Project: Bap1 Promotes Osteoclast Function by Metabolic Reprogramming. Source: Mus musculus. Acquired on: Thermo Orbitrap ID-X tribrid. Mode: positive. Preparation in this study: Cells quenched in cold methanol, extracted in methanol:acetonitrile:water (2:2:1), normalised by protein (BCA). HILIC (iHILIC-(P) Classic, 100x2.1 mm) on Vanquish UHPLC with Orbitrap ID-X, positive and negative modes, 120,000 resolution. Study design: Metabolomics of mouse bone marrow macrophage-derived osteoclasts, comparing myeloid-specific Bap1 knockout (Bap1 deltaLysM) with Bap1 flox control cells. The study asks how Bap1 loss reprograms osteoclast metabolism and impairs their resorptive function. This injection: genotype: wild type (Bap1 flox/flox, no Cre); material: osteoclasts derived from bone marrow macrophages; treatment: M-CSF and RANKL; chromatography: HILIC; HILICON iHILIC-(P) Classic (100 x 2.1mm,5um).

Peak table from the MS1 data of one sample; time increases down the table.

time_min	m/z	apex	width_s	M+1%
6.48	540.099	5.4e4	7	-
6.48	175.119	4.8e4	11	-
6.48	404.225	4.7e4	9	-
6.48	301.187	4.6e4	7	-
6.48	95.060	4.1e4	34	-
6.48	428.250	3.9e4	9	-
6.48	395.204	3.7e4	18	-
6.48	355.011	3.6e4	9	-
6.48	466.241	3.5e4	11	-
6.48	605.326	3.3e4	11	-
6.48	473.272	3.3e4	11	-
6.48	291.672	2.8e4	9	-
6.48	415.237	2.4e4	11	-
6.48	272.172	2.3e4	27	-
6.48	249.145	2.0e4	11	-
6.48	434.207	2.0e4	9	-
6.48	404.214	1.9e4	20	-
6.48	234.077	1.6e4	11	-
6.51	242.150	1.9e5	9	25
6.51	431.119	1.9e5	7	-
6.51	372.224	1.7e5	9	24
6.51	359.204	1.5e5	9	21
6.51	238.045	1.4e5	9	-
6.51	171.113	1.3e5	69	10
6.51	430.241	8.8e4	13	23
6.51	98.984	8.5e4	16	-
6.51	400.230	6.3e4	14	13
6.51	319.198	6.2e4	18	-
6.51	204.111	4.8e4	11	-
6.51	417.246	4.7e4	11	-
6.51	367.198	4.5e4	9	-
6.51	461.272	4.4e4	9	-
6.51	146.118	4.2e4	14	-
6.51	424.219	4.1e4	7	-
6.51	241.049	3.4e4	13	-
6.51	427.151	3.3e4	7	-
6.51	416.225	3.1e4	7	-
6.51	349.208	3.0e4	7	-
6.51	412.255	3.0e4	7	-
6.51	481.752	2.9e4	7	-
6.51	460.215	2.8e4	7	-
6.51	203.119	2.8e4	7	-
6.51	284.053	2.7e4	9	-
6.51	194.102	2.7e4	18	-
6.51	512.261	2.2e4	13	-
6.51	152.082	2.2e4	25	-
6.51	389.228	2.1e4	9	-
6.51	469.277	2.1e4	13	-
6.51	130.086	2.1e4	23	-
6.51	377.214	2.0e4	9	-
6.51	130.061	1.8e4	7	-
6.51	388.219	1.6e4	7	-
6.51	471.267	1.6e4	23	-
6.51	195.003	1.5e4	11	-
6.51	274.187	1.3e4	9	-
6.51	123.092	1.3e4	49	-
6.51	167.081	1.1e4	80	-
6.54	191.066	1.1e5	9	-
6.54	214.634	3.7e4	9	-
6.54	206.631	3.3e4	7	-
6.54	129.102	2.7e4	9	-
6.54	951.391	2.7e4	7	-
6.54	257.640	2.3e4	9	-
6.54	588.992	2.0e4	7	-
6.54	116.107	2.0e4	30	-
6.54	445.252	2.0e4	11	-
6.54	351.097	1.9e4	7	-
6.54	118.065	1.9e4	159	-
6.54	107.060	1.7e4	75	-
6.54	108.056	1.6e4	18	-
6.54	91.054	1.0e4	21	-
6.57	472.749	8.0e4	7	29
6.57	331.197	6.9e4	11	16
6.57	557.293	6.2e4	9	-
6.57	361.183	5.8e4	9	-
6.57	731.406	5.1e4	11	72
6.57	260.053	4.6e4	9	-
6.57	99.055	4.3e4	133	-
6.57	125.071	3.9e4	128	-
6.57	322.677	3.6e4	7	-
6.57	276.119	3.2e4	7	-
6.57	297.672	2.6e4	13	-
6.57	534.287	2.4e4	9	-
6.57	460.251	2.2e4	30	-
6.57	318.191	2.1e4	11	-
6.57	138.022	1.7e4	7	-
6.57	588.310	1.3e4	11	-
6.57	144.066	1.3e4	45	-
6.57	112.076	1.2e4	33	-
6.60	309.129	1.6e5	9	-
6.60	115.087	7.8e4	41	-
6.60	274.274	5.7e4	7	-
6.60	432.238	4.9e4	9	-
6.60	415.211	4.5e4	9	33
6.60	318.300	4.0e4	9	-
6.60	498.256	2.9e4	7	-
6.60	247.167	2.8e4	135	-
6.60	303.177	2.6e4	7	-
6.60	842.886	2.5e4	7	-
6.60	106.052	1.9e4	45	-
